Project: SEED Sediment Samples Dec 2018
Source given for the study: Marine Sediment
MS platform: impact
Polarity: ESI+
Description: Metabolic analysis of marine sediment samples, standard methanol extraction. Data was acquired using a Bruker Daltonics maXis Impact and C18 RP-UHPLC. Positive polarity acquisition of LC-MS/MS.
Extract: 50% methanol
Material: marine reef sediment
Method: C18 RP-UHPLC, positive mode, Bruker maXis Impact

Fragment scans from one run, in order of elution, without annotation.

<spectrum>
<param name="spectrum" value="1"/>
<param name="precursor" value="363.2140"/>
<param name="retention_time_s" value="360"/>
<productMz>363.2128 149.0233 105.0318 137.1305 284.1635 148.0403 133.0271 166.0498 165.0633 81.0694</productMz>
<h>100 14 11 9 9 4 4 4 3 3</h>
</spectrum>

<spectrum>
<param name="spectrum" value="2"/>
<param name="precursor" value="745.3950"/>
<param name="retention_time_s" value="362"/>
<productMz>745.3943 226.9522</productMz>
<h>100 2</h>
</spectrum>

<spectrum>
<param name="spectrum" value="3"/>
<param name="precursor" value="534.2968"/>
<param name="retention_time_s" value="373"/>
<productMz>149.0225 137.1333 448.2228 302.1744 154.1572 166.0512 449.2201 284.1657 138.1352 148.0381 283.1821 301.1905 466.2294 178.0475 467.2251 95.0839 262.9218 285.1646 450.2174 430.2107</productMz>
<h>100 52 49 31 29 28 24 22 16 15 14 13 12 11 8 7 7 6 6 5</h>
</spectrum>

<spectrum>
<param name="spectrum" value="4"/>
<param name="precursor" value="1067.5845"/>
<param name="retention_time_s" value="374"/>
<productMz>1067.5868 602.3635 603.3701 749.4131 302.1742 449.2068 466.2366 448.2212 748.3995 902.5390 766.4194 767.4321 903.5503</productMz>
<h>100 28 9 8 8 7 6 5 5 5 5 5 5</h>
</spectrum>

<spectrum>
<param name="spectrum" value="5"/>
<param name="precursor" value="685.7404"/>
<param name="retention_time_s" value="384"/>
<productMz>685.7404 307.2650 357.1425 641.7081 216.9219 89.0588 177.1154 525.2731 569.3026 652.1375</productMz>
<h>100 19 9 9 8 8 8 6 6 6</h>
</spectrum>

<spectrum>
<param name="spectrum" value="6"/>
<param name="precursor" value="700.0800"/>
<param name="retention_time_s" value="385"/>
<productMz>700.0803 656.3859 307.2613 89.0612 308.2689 226.9512 288.9234 685.3975 644.0102 656.0424</productMz>
<h>100 15 12 9 9 8 7 7 7 7</h>
</spectrum>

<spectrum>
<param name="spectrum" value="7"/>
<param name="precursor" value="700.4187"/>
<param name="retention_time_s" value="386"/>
<productMz>700.4124 644.0099 307.2635 226.9493 698.4031 696.6583 89.0597 656.0519 90.9751</productMz>
<h>100 26 25 16 16 14 14 12 10</h>
</spectrum>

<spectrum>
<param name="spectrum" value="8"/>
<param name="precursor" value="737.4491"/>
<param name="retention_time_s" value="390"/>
<productMz>737.4482 307.2651 734.4319 671.4120 735.1102 734.1085 734.7678 613.3436 133.0834 308.2605 158.9662 216.9243 690.7590</productMz>
<h>100 8 3 3 3 3 2 2 2 2 2 2 2</h>
</spectrum>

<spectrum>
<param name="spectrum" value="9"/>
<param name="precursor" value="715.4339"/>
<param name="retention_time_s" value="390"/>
<productMz>715.4326 307.2643 690.4105 690.7413 133.0842 226.9506 712.9263 399.1785 89.0586 101.0589 646.3791 712.4188 713.4152</productMz>
<h>100 10 4 2 2 2 2 2 2 2 1 1 1</h>
</spectrum>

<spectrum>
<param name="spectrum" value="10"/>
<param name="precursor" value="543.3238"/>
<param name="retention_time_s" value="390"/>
<productMz>543.3226 541.3187 200.9516 540.8262 481.2625 537.2869 307.2635 144.0743</productMz>
<h>100 33 25 24 23 18 17 16</h>
</spectrum>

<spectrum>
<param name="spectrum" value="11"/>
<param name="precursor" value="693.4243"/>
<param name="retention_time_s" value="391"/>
<productMz>693.4221 690.4070 690.7434 690.0731 307.2636 691.0771 133.0859 675.4022 675.7383 177.1124 691.4130 646.3809 690.9131 226.9579 308.2640 691.7479 200.9509 646.0429 602.0167 676.0672 288.9276 646.7168</productMz>
<h>100 22 11 9 9 5 5 4 4 3 3 3 2 2 2 2 2 1 1 1 1 1</h>
</spectrum>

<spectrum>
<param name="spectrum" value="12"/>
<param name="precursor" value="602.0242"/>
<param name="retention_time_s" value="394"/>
<productMz>602.0228 307.2609 89.0599 308.2648 133.0848 558.3298 600.0164 600.3593 558.6602 177.1122 306.2075 525.2841 119.0833 328.2241 585.6701 569.3084 350.2337</productMz>
<h>100 15 6 5 4 4 3 3 3 3 3 3 3 3 2 2 2</h>
</spectrum>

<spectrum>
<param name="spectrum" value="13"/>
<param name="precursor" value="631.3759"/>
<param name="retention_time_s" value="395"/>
<productMz>631.3722 307.2614 587.3457 628.3798 588.0135 627.8843 89.0591 629.3652 308.2641 587.6729 81.0688 629.6998 306.2077 437.2322 613.3426</productMz>
<h>100 14 9 6 5 5 5 4 4 3 3 3 2 2 2</h>
</spectrum>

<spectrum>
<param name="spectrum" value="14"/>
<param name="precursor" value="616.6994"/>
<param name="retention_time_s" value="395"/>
<productMz>616.6979 540.0068 477.9878 558.0117 307.2632 475.9938 393.9662 415.9764 455.9872 614.6937 413.9753 457.9840 89.0592 331.9512 572.6694 351.9714 318.2434 615.0386 269.9331 289.9428 373.9608 284.1943</productMz>
<h>100 34 17 10 10 9 8 7 7 5 5 5 4 4 3 3 3 3 3 3 2 2</h>
</spectrum>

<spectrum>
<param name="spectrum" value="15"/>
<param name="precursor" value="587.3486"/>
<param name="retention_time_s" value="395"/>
<productMz>587.3466 307.2706 133.0860 393.2096 195.1240 585.6804 89.0610 308.2650 584.3644 585.3779 543.6570</productMz>
<h>100 10 8 5 5 5 4 4 4 4 4</h>
</spectrum>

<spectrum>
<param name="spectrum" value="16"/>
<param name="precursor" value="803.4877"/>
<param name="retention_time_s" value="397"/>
<productMz>803.4872 213.1863 737.4622 133.0855 308.2679 307.2636 738.4680</productMz>
<h>100 8 7 6 6 5 2</h>
</spectrum>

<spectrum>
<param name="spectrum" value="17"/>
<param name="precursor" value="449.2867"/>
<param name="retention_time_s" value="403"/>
<productMz>449.2874 127.0357 447.2965 128.9558</productMz>
<h>100 5 4 4</h>
</spectrum>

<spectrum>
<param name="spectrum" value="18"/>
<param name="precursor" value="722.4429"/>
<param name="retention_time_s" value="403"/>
<productMz>722.4430 656.4013 307.2669 656.9039 133.0869 657.4103 343.2192 657.9056 158.9619</productMz>
<h>100 6 6 5 3 2 2 1 1</h>
</spectrum>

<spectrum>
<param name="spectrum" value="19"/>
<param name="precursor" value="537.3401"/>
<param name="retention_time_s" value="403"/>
<productMz>537.3380 343.2213 307.2653</productMz>
<h>100 14 5</h>
</spectrum>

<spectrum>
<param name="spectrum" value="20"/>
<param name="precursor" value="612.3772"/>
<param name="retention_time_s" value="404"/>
<productMz>612.3759 307.2618 308.2677 133.0852 89.0593 609.3643 343.2222 555.3212 546.3365 555.8256 245.2275 609.8770</productMz>
<h>100 6 1 1 1 1 1 1 1 1 1 1</h>
</spectrum>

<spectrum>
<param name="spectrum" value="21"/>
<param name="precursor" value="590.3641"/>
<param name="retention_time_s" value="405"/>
<productMz>590.3636 307.2628 308.2650 89.0593 133.0842 587.3550 587.8539 524.3261 533.3085</productMz>
<h>100 6 1 1 1 1 1 1 1</h>
</spectrum>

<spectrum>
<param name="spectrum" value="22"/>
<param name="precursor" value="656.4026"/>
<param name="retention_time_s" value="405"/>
<productMz>656.4013 307.2635 590.8714 590.3657 133.0888 308.2688 524.3201 591.3679 89.0584 568.3605 200.9527</productMz>
<h>100 7 3 3 3 1 1 1 1 1 1</h>
</spectrum>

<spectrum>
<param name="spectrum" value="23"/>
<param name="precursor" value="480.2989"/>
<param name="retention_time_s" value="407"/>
<productMz>480.2988 307.2614 81.0672</productMz>
<h>100 31 10</h>
</spectrum>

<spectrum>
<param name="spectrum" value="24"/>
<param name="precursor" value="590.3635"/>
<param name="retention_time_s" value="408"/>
<productMz>590.3633 587.4024 307.2635 588.4069 586.4006 524.3221 133.0845 308.2668 89.0598 387.2495</productMz>
<h>100 24 8 7 3 2 2 2 1 1</h>
</spectrum>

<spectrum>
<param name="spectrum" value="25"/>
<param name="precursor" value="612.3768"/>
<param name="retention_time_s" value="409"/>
<productMz>612.3765 307.2621 546.3336 89.0548 546.8317 109.1019 200.9536 308.2703 542.3710 541.3806</productMz>
<h>100 9 3 2 2 2 1 1 1 1</h>
</spectrum>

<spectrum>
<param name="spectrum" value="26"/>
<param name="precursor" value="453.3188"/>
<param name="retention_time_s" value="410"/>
<productMz>453.3174 307.2629</productMz>
<h>100 3</h>
</spectrum>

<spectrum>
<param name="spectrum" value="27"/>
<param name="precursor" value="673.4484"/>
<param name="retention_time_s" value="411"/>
<productMz>673.4481 227.1965 262.9218 671.3923 90.9773</productMz>
<h>100 2 1 1 1</h>
</spectrum>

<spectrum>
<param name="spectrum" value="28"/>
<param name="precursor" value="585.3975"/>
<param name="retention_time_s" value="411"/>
<productMz>585.3967 227.1993 89.0600 558.0174 128.9527</productMz>
<h>100 6 2 1 1</h>
</spectrum>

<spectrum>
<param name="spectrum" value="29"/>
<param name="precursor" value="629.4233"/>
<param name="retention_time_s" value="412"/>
<productMz>629.4182 227.2001 563.3474 563.8341 228.2013 128.9506 226.9506 190.9256 200.9529 290.8681 627.3649</productMz>
<h>100 13 3 2 2 2 1 1 1 1 1</h>
</spectrum>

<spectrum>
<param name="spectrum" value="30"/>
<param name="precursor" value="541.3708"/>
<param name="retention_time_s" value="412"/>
<productMz>541.3709 227.1989 228.2054 200.9558 539.3266</productMz>
<h>100 17 6 2 1</h>
</spectrum>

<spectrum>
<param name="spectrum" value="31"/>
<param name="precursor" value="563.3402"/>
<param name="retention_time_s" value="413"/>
<productMz>563.3391 227.2000 228.2045 133.0863 307.2635</productMz>
<h>100 13 1 1 1</h>
</spectrum>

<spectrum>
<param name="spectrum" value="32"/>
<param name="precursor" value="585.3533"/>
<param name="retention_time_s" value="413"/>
<productMz>585.3528 227.1998 519.3132 228.2031 519.8154 133.0852 520.3107 89.0582</productMz>
<h>100 12 5 2 1 1 1 1</h>
</spectrum>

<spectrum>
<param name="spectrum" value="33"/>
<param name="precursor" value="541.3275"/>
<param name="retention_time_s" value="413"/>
<productMz>541.3265 227.2005 228.2027 133.0858</productMz>
<h>100 12 2 1</h>
</spectrum>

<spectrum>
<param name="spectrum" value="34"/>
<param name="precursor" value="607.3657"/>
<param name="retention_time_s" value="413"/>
<productMz>607.3662 541.3281 541.8303 497.2993 227.2001 542.3257 519.3152 497.7982 519.8115 515.2685 475.3036 228.2009 200.9520</productMz>
<h>100 21 11 8 6 4 4 2 2 2 2 2 1</h>
</spectrum>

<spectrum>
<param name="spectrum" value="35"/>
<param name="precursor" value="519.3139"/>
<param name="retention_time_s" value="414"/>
<productMz>519.3132 227.2001 228.2043 133.0842 89.0593</productMz>
<h>100 13 2 1 1</h>
</spectrum>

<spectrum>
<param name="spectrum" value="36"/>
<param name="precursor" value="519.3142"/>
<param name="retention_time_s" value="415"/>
<productMz>519.3129 227.2007 453.2756 228.2029 453.7784 517.3752 409.2498 245.1467 431.2562 229.2062 454.2812 196.0896 89.0597 417.2316 409.7552 516.2965</productMz>
<h>100 16 4 4 3 2 2 1 1 1 1 1 1 1 1 1</h>
</spectrum>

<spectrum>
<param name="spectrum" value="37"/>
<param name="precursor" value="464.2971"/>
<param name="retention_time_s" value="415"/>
<productMz>227.2000 228.2029 333.1891</productMz>
<h>100 18 4</h>
</spectrum>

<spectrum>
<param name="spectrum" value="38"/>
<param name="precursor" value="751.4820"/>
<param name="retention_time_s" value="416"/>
<productMz>751.4822 751.8491</productMz>
<h>100 1</h>
</spectrum>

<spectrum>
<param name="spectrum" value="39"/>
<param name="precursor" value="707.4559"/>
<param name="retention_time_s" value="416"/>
<productMz>707.4562 707.8119</productMz>
<h>100 1</h>
</spectrum>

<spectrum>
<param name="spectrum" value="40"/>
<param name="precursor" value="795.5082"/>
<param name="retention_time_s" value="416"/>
<productMz>795.5082</productMz>
<h>100</h>
</spectrum>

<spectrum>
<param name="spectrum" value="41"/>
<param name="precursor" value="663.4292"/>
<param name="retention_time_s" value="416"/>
<productMz>663.4301 663.7738 663.8645</productMz>
<h>100 1 1</h>
</spectrum>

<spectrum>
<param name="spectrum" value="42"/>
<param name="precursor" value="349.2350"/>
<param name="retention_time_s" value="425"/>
<productMz>349.2350 349.1836</productMz>
<h>100 12</h>
</spectrum>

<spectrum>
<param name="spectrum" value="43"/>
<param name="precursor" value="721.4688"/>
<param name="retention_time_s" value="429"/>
<productMz>721.4697 307.2652 174.9514 719.4545 158.9626</productMz>
<h>100 10 6 5 5</h>
</spectrum>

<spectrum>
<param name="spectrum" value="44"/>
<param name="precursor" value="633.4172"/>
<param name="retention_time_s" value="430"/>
<productMz>633.4192 226.9505</productMz>
<h>100 7</h>
</spectrum>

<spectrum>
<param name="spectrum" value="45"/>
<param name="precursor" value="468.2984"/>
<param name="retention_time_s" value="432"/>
<productMz>468.2968 194.9329 200.9530</productMz>
<h>100 7 6</h>
</spectrum>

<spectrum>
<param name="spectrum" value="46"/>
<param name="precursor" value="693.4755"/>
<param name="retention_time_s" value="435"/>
<productMz>693.4764 437.1944 226.9537 438.2004 216.9225 691.3903</productMz>
<h>100 1 1 1 1 1</h>
</spectrum>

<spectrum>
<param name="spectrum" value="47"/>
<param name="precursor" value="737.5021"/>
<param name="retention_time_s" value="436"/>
<productMz>737.5018 226.9518 694.4060 200.9541 734.4440 216.9271 694.0781 262.9230 735.4572</productMz>
<h>100 10 6 6 6 6 5 4 4</h>
</spectrum>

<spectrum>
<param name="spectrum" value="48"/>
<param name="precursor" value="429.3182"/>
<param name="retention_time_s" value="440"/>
<productMz>429.3185 311.2944 90.9758 158.9634 312.2989</productMz>
<h>100 30 8 6 6</h>
</spectrum>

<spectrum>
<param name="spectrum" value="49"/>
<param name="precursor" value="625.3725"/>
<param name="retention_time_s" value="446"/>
<productMz>622.0284 623.0316 540.0059 477.9885 558.0170</productMz>
<h>100 27 13 5 4</h>
</spectrum>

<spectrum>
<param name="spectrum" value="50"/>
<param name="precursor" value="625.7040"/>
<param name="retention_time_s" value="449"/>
<productMz>622.0287 623.0333 625.7038 540.0087 624.0375 541.0132 477.9931 393.9682 558.0168 475.9881 455.9846 581.3384 581.6775</productMz>
<h>100 93 25 21 18 10 9 6 6 5 5 4 4</h>
</spectrum>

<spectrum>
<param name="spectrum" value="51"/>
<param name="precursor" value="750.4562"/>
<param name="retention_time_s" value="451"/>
<productMz>750.4555 307.2646 158.9626 633.4270 177.1119 216.9213 684.4070 226.9504 95.0867 684.9224 748.4808 747.4868 747.4556 685.4215 666.6088</productMz>
<h>100 5 1 1 1 1 1 1 1 1 1 1 1 1 1</h>
</spectrum>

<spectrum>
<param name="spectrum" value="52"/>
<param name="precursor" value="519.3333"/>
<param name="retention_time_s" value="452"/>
<productMz>519.3335 516.3220</productMz>
<h>100 3</h>
</spectrum>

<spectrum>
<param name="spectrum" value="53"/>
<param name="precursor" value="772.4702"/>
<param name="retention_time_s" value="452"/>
<productMz>772.4678 307.2637 706.4373 133.0856 226.9532 706.9280 707.4371 308.2744 90.9745 362.9253 294.8870 158.9625 753.4438 770.4603</productMz>
<h>100 4 3 2 2 2 1 1 1 1 1 1 1 1</h>
</spectrum>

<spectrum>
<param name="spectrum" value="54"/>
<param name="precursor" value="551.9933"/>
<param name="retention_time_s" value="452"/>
<productMz>551.9915 519.3318 519.8342 548.8403 206.8922 345.2408</productMz>
<h>100 33 29 14 10 10</h>
</spectrum>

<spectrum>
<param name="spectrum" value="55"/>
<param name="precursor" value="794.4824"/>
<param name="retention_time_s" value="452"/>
<productMz>794.4822 728.9448 728.4393 307.2626 200.9554 729.9482 226.9507 308.2661</productMz>
<h>100 11 9 2 2 2 2 2</h>
</spectrum>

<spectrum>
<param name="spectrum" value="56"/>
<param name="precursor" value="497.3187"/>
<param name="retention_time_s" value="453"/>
<productMz>497.3176 158.9617 90.9768 226.9462 128.9532 103.0769</productMz>
<h>100 3 2 2 1 1</h>
</spectrum>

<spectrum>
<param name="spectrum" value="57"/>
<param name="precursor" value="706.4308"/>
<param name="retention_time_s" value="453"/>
<productMz>706.4282 307.2622 158.9624 308.2681 89.0591 133.0838 640.4033 508.2690 109.1044 232.9067</productMz>
<h>100 7 2 2 1 1 1 1 1 1</h>
</spectrum>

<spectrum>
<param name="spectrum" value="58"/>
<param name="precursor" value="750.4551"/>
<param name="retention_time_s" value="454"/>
<productMz>750.4539 684.4135 684.9161 307.2620 158.9632 308.2681 685.4356 507.2691 685.9333 216.9210</productMz>
<h>100 4 4 3 2 2 2 1 1 1</h>
</spectrum>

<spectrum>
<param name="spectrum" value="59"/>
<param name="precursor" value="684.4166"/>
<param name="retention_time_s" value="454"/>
<productMz>684.4146 307.2621 507.2698 308.2652 133.0858 640.0329 640.3839 218.9190 158.9601 216.9175 263.2377</productMz>
<h>100 6 3 3 3 2 2 2 2 1 1</h>
</spectrum>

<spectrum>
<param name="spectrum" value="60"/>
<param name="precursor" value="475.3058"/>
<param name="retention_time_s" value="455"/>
<productMz>475.3053 200.9514</productMz>
<h>100 4</h>
</spectrum>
